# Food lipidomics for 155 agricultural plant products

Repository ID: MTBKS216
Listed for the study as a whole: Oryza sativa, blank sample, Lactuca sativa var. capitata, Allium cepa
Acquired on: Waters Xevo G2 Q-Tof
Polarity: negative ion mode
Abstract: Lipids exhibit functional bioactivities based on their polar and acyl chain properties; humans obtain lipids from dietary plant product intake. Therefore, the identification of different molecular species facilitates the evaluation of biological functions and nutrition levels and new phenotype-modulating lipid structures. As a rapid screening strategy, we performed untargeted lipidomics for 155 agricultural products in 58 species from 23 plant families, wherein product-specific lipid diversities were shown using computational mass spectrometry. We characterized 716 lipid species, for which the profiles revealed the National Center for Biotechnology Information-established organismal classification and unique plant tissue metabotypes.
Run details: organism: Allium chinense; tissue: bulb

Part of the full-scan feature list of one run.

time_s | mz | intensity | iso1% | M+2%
313 | 816.524 | 2.1e2 | - | -
313 | 118.926 | 1.9e2 | - | -
313 | 219.843 | 5.7e2 | - | -
313 | 670.450 | 2.2e2 | - | -
313 | 699.496 | 5.0e2 | 53 | -
313 | 320.724 | 3.1e2 | - | -
313 | 941.573 | 2.6e2 | - | -
314 | 159.976 | 3.3e2 | - | -
314 | 395.393 | 3.8e2 | - | -
314 | 134.036 | 3.4e2 | - | -
314 | 257.816 | 1.8e2 | - | -
314 | 320.717 | 3.5e2 | - | -
314 | 120.057 | 2.6e2 | - | -
314 | 803.563 | 2.4e2 | - | -
314 | 430.634 | 2.1e2 | - | -
315 | 672.475 | 6.5e2 | - | -
315 | 101.934 | 5.1e2 | - | -
315 | 191.026 | 4.4e2 | - | -
315 | 771.405 | 3.1e2 | - | -
315 | 940.536 | 2.5e2 | - | -
315 | 843.605 | 6.8e2 | - | -
315 | 946.650 | 2.6e2 | - | -
315 | 200.858 | 3.2e2 | - | -
315 | 299.200 | 3.6e2 | - | -
316 | 134.893 | 3.1e2 | - | -
316 | 1002.662 | 6.2e2 | - | -
316 | 758.459 | 4.5e2 | - | -
316 | 804.568 | 2.8e2 | - | -
316 | 954.565 | 1.8e2 | - | -
316 | 842.665 | 6.8e2 | - | -
316 | 322.714 | 5.7e2 | - | -
316 | 882.651 | 1.9e2 | - | -
316 | 906.659 | 6.3e2 | 66 | -
316 | 191.020 | 4.3e2 | - | -
316 | 845.606 | 2.9e2 | - | -
317 | 200.858 | 4.4e2 | - | -
317 | 769.577 | 2.7e2 | - | -
317 | 805.577 | 2.0e2 | - | -
317 | 107.026 | 1.9e2 | - | -
317 | 102.933 | 4.6e2 | - | -
317 | 320.719 | 4.5e2 | - | -
317 | 827.565 | 3.1e2 | - | -
317 | 144.921 | 3.7e2 | - | -
318 | 844.606 | 4.8e2 | - | -
318 | 828.574 | 4.7e2 | - | -
318 | 700.487 | 6.2e2 | - | -
318 | 734.463 | 3.2e2 | - | -
318 | 802.568 | 6.2e2 | 27 | -
318 | 843.677 | 3.7e2 | - | -
318 | 769.588 | 2.5e2 | - | -
318 | 162.841 | 2.4e2 | - | -
318 | 698.479 | 6.6e2 | - | -
318 | 109.039 | 5.7e2 | - | -
319 | 318.720 | 2.3e2 | - | -
319 | 937.517 | 3.1e2 | - | -
319 | 802.550 | 4.2e2 | - | -
319 | 804.570 | 2.0e2 | - | -
319 | 195.807 | 5.4e2 | - | -
320 | 146.967 | 3.1e2 | - | -
320 | 219.846 | 5.9e2 | - | -
320 | 826.567 | 4.8e2 | - | -
320 | 785.590 | 2.2e2 | - | -
320 | 1045.702 | 6.2e2 | - | -
321 | 503.447 | 5.6e2 | - | -
321 | 159.977 | 3.0e2 | - | -
321 | 130.037 | 6.5e2 | - | -
321 | 318.718 | 2.1e2 | - | -
321 | 123.060 | 7.0e2 | - | -
321 | 842.601 | 5.1e2 | - | -
321 | 858.607 | 4.0e2 | - | -
321 | 221.842 | 4.0e2 | - | -
321 | 324.717 | 2.6e2 | - | -
321 | 795.414 | 2.5e2 | - | -
321 | 693.455 | 2.5e2 | - | -
321 | 133.040 | 2.4e2 | - | -
322 | 669.455 | 3.3e2 | - | -
322 | 134.892 | 2.3e2 | - | -
322 | 197.809 | 4.9e2 | - | -
322 | 195.811 | 6.6e2 | - | -
322 | 1240.827 | 5.5e2 | - | -
322 | 828.584 | 2.1e2 | - | -
322 | 142.882 | 2.8e2 | - | -
323 | 199.805 | 5.1e2 | - | -
323 | 144.925 | 3.7e2 | - | -
323 | 717.605 | 2.6e2 | - | -
323 | 844.590 | 2.3e2 | - | -
323 | 575.490 | 4.7e2 | - | -
323 | 542.467 | 2.9e2 | - | -
323 | 115.923 | 1.9e2 | - | -
324 | 122.035 | 2.1e2 | - | -
324 | 802.557 | 3.5e2 | - | -
324 | 159.894 | 3.9e2 | - | -
324 | 857.603 | 5.7e2 | - | -
325 | 106.040 | 2.5e2 | - | -
325 | 699.592 | 4.4e2 | - | -
325 | 257.820 | 3.3e2 | - | -
325 | 138.020 | 2.7e2 | - | -
325 | 133.017 | 2.4e2 | - | -
326 | 758.474 | 6.1e2 | - | -
326 | 873.620 | 3.4e2 | - | -
326 | 699.586 | 4.8e2 | - | -
326 | 887.658 | 4.0e2 | - | -
326 | 286.757 | 3.3e2 | - | -
326 | 892.600 | 2.0e2 | - | -
326 | 643.543 | 5.9e2 | - | -
326 | 299.203 | 4.4e2 | - | -
326 | 601.480 | 3.8e2 | - | -
326 | 115.919 | 2.2e2 | - | -
327 | 669.444 | 4.1e2 | - | -
327 | 802.548 | 5.4e2 | - | -
327 | 968.604 | 5.1e2 | - | -
327 | 127.050 | 3.4e2 | - | -
327 | 968.590 | 4.9e2 | - | -
327 | 191.021 | 3.5e2 | - | -
327 | 219.845 | 5.5e2 | - | -
327 | 124.053 | 3.3e2 | - | -
327 | 756.446 | 2.1e2 | - | -
328 | 672.571 | 5.4e2 | - | -
328 | 299.198 | 4.7e2 | - | -
328 | 195.813 | 4.7e2 | - | -
328 | 159.978 | 3.8e2 | - | -
328 | 860.637 | 3.8e2 | - | -
328 | 893.602 | 2.8e2 | - | -
328 | 793.443 | 2.0e2 | - | -
328 | 107.025 | 2.0e2 | - | -
328 | 804.562 | 3.0e2 | - | -
328 | 159.974 | 2.1e2 | - | -
328 | 255.827 | 2.0e2 | - | -
329 | 142.884 | 3.9e2 | - | -
329 | 121.038 | 2.2e2 | - | -
329 | 102.933 | 2.0e2 | - | -
329 | 324.715 | 4.1e2 | - | -
329 | 956.595 | 2.0e2 | - | -
329 | 673.478 | 6.9e2 | 51 | -
329 | 299.209 | 5.1e2 | - | -
329 | 842.592 | 4.3e2 | - | -
329 | 955.605 | 2.2e2 | - | -
330 | 257.817 | 2.0e2 | - | -
330 | 1000.741 | 5.9e2 | 87 | -
330 | 802.564 | 3.8e2 | - | -
330 | 700.494 | 3.8e2 | - | -
330 | 858.621 | 2.8e2 | - | -
331 | 673.485 | 6.1e2 | - | -
331 | 191.018 | 6.1e2 | - | -
331 | 734.477 | 3.8e2 | - | -
331 | 698.476 | 3.6e2 | - | -
331 | 990.568 | 2.7e2 | - | -
331 | 255.820 | 2.3e2 | - | -
331 | 121.041 | 2.3e2 | - | -
331 | 160.839 | 3.1e2 | - | -
331 | 866.579 | 2.2e2 | - | -
332 | 968.568 | 4.3e2 | - | -
332 | 892.660 | 3.1e2 | - | -
332 | 159.974 | 3.0e2 | - | -
332 | 257.822 | 2.3e2 | - | -
332 | 896.579 | 5.1e2 | - | -
332 | 221.842 | 2.7e2 | - | -
333 | 698.490 | 4.2e2 | - | -
333 | 883.588 | 3.0e2 | - | -
333 | 489.427 | 2.2e2 | - | -
333 | 195.811 | 5.8e2 | - | -
333 | 219.845 | 5.5e2 | - | -
333 | 856.565 | 3.8e2 | - | -
333 | 159.978 | 3.1e2 | - | -
333 | 825.609 | 1.9e2 | - | -
333 | 191.018 | 3.5e2 | - | -
333 | 899.532 | 3.1e2 | - | -
333 | 124.050 | 2.1e2 | - | -
334 | 137.010 | 2.4e2 | - | -
334 | 197.810 | 6.3e2 | - | -
334 | 106.041 | 4.2e2 | - | -
334 | 898.539 | 4.1e2 | - | -
334 | 825.622 | 2.0e2 | - | -
334 | 532.441 | 5.4e2 | - | -
334 | 320.717 | 4.9e2 | - | -
334 | 734.448 | 4.2e2 | 50 | -
334 | 802.554 | 3.8e2 | - | -
334 | 989.547 | 1.8e2 | - | -
335 | 803.563 | 3.6e2 | - | -
335 | 698.478 | 3.4e2 | - | -
335 | 842.586 | 2.9e2 | - | -
335 | 758.467 | 2.8e2 | - | -
335 | 594.441 | 2.0e2 | - | -
335 | 162.840 | 2.3e2 | - | -
335 | 485.279 | 1.8e2 | - | -
335 | 691.417 | 5.0e2 | - | -
335 | 136.049 | 2.5e2 | - | -
335 | 286.752 | 2.0e2 | - | -
335 | 134.895 | 1.9e2 | - | -
336 | 148.052 | 3.1e2 | - | -
336 | 793.447 | 2.2e2 | - | -
336 | 138.021 | 2.1e2 | - | -
336 | 955.582 | 2.0e2 | - | -
336 | 699.498 | 7.0e2 | - | -
336 | 696.472 | 6.5e2 | - | -
336 | 144.881 | 6.4e2 | - | -
336 | 142.882 | 4.3e2 | - | -
336 | 756.441 | 3.1e2 | - | -
336 | 892.590 | 2.1e2 | - | -
336 | 101.934 | 4.3e2 | - | -
336 | 702.608 | 3.9e2 | - | -
337 | 133.015 | 3.1e2 | - | -
337 | 881.642 | 5.6e2 | - | -
337 | 669.444 | 3.5e2 | - | -
337 | 153.869 | 1.9e2 | - | -
337 | 199.805 | 3.1e2 | - | -
338 | 130.041 | 5.0e2 | - | -
338 | 121.041 | 2.7e2 | - | -
338 | 802.571 | 2.2e2 | - | -
338 | 162.892 | 2.0e2 | - | -
338 | 857.643 | 2.0e2 | - | -
338 | 221.845 | 4.4e2 | - | -
338 | 191.024 | 3.0e2 | - | -
338 | 219.840 | 6.9e2 | - | -
338 | 195.810 | 5.1e2 | - | -
338 | 674.598 | 4.9e2 | - | -
338 | 159.977 | 4.0e2 | - | -
338 | 288.749 | 3.6e2 | - | -
338 | 845.600 | 2.8e2 | - | -
338 | 116.928 | 6.1e2 | - | -
338 | 800.618 | 2.6e2 | - | -
338 | 162.069 | 2.4e2 | - | -
338 | 144.923 | 2.2e2 | - | -
338 | 824.620 | 1.8e2 | - | -
339 | 322.711 | 6.8e2 | - | -
339 | 758.456 | 2.7e2 | - | -
339 | 751.571 | 2.8e2 | - | -
339 | 654.580 | 5.8e2 | - | -
339 | 714.627 | 2.2e2 | - | -
339 | 955.594 | 4.1e2 | - | -
339 | 702.590 | 2.3e2 | - | -
340 | 320.718 | 6.6e2 | - | -
340 | 882.662 | 6.5e2 | 39 | -
340 | 142.880 | 2.2e2 | - | -
340 | 191.021 | 4.9e2 | - | -
340 | 699.510 | 4.8e2 | - | -
340 | 123.056 | 3.1e2 | - | -
341 | 197.808 | 6.2e2 | - | -
341 | 886.658 | 3.1e2 | - | -
341 | 136.051 | 2.4e2 | - | -
341 | 810.595 | 2.1e2 | - | -
341 | 744.607 | 5.8e2 | - | -
341 | 713.601 | 3.0e2 | - | -
341 | 824.606 | 2.4e2 | - | -
341 | 928.596 | 2.2e2 | - | -
342 | 840.603 | 6.2e2 | - | -
342 | 696.478 | 4.3e2 | - | -
342 | 734.463 | 3.9e2 | - | -
342 | 286.758 | 1.9e2 | - | -
342 | 219.846 | 5.7e2 | - | -
342 | 756.449 | 3.2e2 | - | -
342 | 137.014 | 2.7e2 | - | -
342 | 681.635 | 2.8e2 | - | -
342 | 857.614 | 2.4e2 | - | -
342 | 106.040 | 1.9e2 | - | -
342 | 657.540 | 6.8e2 | - | -
342 | 873.623 | 4.2e2 | - | -
343 | 115.923 | 2.5e2 | - | -
343 | 727.621 | 4.8e2 | - | -
343 | 116.932 | 2.3e2 | - | -
343 | 758.471 | 2.0e2 | - | -
343 | 257.820 | 3.1e2 | - | -
344 | 798.608 | 4.2e2 | - | -
344 | 324.719 | 3.7e2 | - | -
344 | 156.977 | 2.4e2 | - | -
344 | 160.845 | 2.1e2 | - | -
344 | 299.208 | 4.0e2 | - | -
344 | 842.589 | 3.4e2 | - | -
344 | 810.587 | 2.4e2 | - | -
344 | 917.707 | 5.0e2 | - | -
344 | 844.646 | 3.6e2 | - | -
344 | 669.452 | 4.6e2 | - | -
344 | 886.643 | 3.5e2 | - | -
345 | 255.820 | 2.5e2 | - | -
345 | 134.036 | 2.0e2 | - | -
345 | 843.637 | 4.2e2 | - | -
345 | 674.488 | 3.4e2 | - | -
345 | 934.712 | 2.6e2 | - | -
345 | 130.040 | 2.0e2 | - | -
345 | 144.882 | 5.3e2 | - | -
345 | 320.711 | 4.0e2 | - | -
345 | 134.894 | 5.3e2 | - | -
345 | 698.478 | 5.0e2 | - | -
345 | 933.724 | 5.0e2 | - | -
345 | 886.659 | 3.3e2 | - | -
345 | 670.466 | 2.8e2 | - | -
346 | 106.040 | 6.0e2 | - | -
346 | 873.619 | 3.0e2 | - | -
346 | 221.842 | 2.8e2 | - | -
346 | 101.929 | 2.4e2 | - | -
346 | 698.489 | 5.3e2 | - | -
346 | 1030.672 | 4.1e2 | - | -
346 | 908.681 | 3.1e2 | - | -
346 | 913.542 | 2.1e2 | - | -
346 | 322.715 | 3.8e2 | - | -
346 | 423.429 | 2.8e2 | - | -
346 | 906.682 | 6.0e2 | - | -
346 | 734.463 | 4.4e2 | - | -
346 | 826.561 | 3.1e2 | - | -
346 | 827.565 | 2.8e2 | - | -
346 | 700.500 | 2.2e2 | - | -
347 | 934.697 | 4.8e2 | - | -
347 | 887.660 | 3.1e2 | - | -
347 | 1003.756 | 2.6e2 | - | -
347 | 182.839 | 1.9e2 | - | -
347 | 672.462 | 6.2e2 | - | -
347 | 884.637 | 5.4e2 | - | -
347 | 859.633 | 5.4e2 | - | -
347 | 107.023 | 1.9e2 | - | -
347 | 875.605 | 2.4e2 | - | -
347 | 111.011 | 2.3e2 | - | -
347 | 838.644 | 1.9e2 | - | -
348 | 771.398 | 2.8e2 | - | -
348 | 571.474 | 7.0e2 | - | -
348 | 159.977 | 4.3e2 | - | -
348 | 124.051 | 2.0e2 | - | -
348 | 322.719 | 4.8e2 | - | -
348 | 133.013 | 3.6e2 | - | -
349 | 912.549 | 3.8e2 | - | -
349 | 873.642 | 3.8e2 | - | -
349 | 121.039 | 1.8e2 | - | -
349 | 197.810 | 5.6e2 | - | -
349 | 814.620 | 4.4e2 | - | -
349 | 1008.750 | 5.3e2 | - | -
349 | 871.624 | 4.9e2 | - | -
349 | 106.042 | 3.5e2 | - | -
349 | 693.445 | 3.0e2 | - | -
349 | 859.637 | 2.9e2 | - | -
349 | 255.820 | 1.9e2 | - | -
349 | 191.017 | 4.5e2 | - | -
349 | 826.567 | 3.2e2 | - | -
349 | 976.752 | 2.1e2 | - | -
350 | 861.605 | 2.6e2 | - | -
350 | 887.637 | 2.5e2 | - | -
350 | 432.630 | 2.2e2 | - | -
350 | 150.068 | 1.9e2 | - | -
350 | 221.843 | 3.3e2 | - | -
350 | 116.930 | 2.2e2 | - | -
350 | 101.933 | 6.6e2 | - | -
351 | 219.845 | 4.9e2 | - | -
351 | 699.489 | 3.9e2 | - | -
351 | 156.895 | 2.2e2 | - | -
351 | 802.565 | 1.8e2 | - | -
351 | 199.805 | 5.3e2 | - | -
351 | 299.201 | 4.9e2 | - | -
351 | 698.479 | 4.0e2 | - | -
351 | 771.633 | 2.2e2 | - | -
351 | 821.614 | 5.5e2 | - | -
351 | 107.026 | 3.0e2 | - | -
351 | 545.461 | 6.9e2 | - | -
351 | 940.694 | 3.1e2 | - | -
352 | 144.880 | 6.5e2 | - | -
352 | 715.622 | 5.1e2 | - | -
352 | 801.633 | 3.4e2 | - | -
352 | 859.660 | 2.9e2 | - | -
352 | 719.617 | 2.6e2 | - | -
352 | 120.057 | 1.9e2 | - | -
352 | 822.607 | 6.7e2 | - | -
352 | 833.644 | 3.2e2 | - | -
352 | 758.475 | 3.1e2 | - | -
352 | 843.618 | 5.2e2 | - | -
352 | 847.616 | 3.3e2 | - | -
352 | 698.633 | 6.8e2 | 51 | -
352 | 858.653 | 6.2e2 | - | -
352 | 531.487 | 6.0e2 | 42 | -
352 | 696.467 | 4.7e2 | - | -
352 | 800.610 | 4.4e2 | - | -
352 | 159.975 | 3.4e2 | - | -
353 | 718.617 | 5.9e2 | - | -
353 | 219.846 | 5.4e2 | - | -
353 | 849.624 | 4.1e2 | - | -
353 | 136.052 | 3.8e2 | - | -
353 | 134.037 | 3.1e2 | - | -
353 | 674.474 | 1.8e2 | - | -
353 | 842.637 | 6.4e2 | - | -
353 | 821.601 | 6.2e2 | - | -
353 | 800.622 | 5.4e2 | - | -
353 | 146.965 | 3.2e2 | - | -
353 | 848.628 | 4.0e2 | - | -
353 | 116.929 | 2.4e2 | - | -
354 | 195.811 | 6.8e2 | - | -
354 | 221.846 | 3.5e2 | - | -
354 | 142.882 | 3.5e2 | - | -
354 | 688.602 | 3.1e2 | - | -
354 | 746.625 | 3.0e2 | - | -
354 | 200.859 | 3.0e2 | - | -
354 | 729.636 | 5.0e2 | - | -
354 | 842.625 | 4.9e2 | - | -
354 | 758.461 | 2.4e2 | - | -
355 | 531.480 | 5.8e2 | - | -
355 | 191.024 | 3.3e2 | - | -
355 | 160.841 | 2.5e2 | - | -
355 | 157.053 | 1.9e2 | - | -
355 | 527.448 | 3.8e2 | - | -
355 | 255.829 | 3.7e2 | - | -
356 | 672.560 | 7.0e2 | - | -
356 | 870.625 | 6.7e2 | - | -
356 | 124.050 | 4.3e2 | - | -
356 | 134.893 | 6.1e2 | - | -
356 | 699.500 | 4.8e2 | - | -
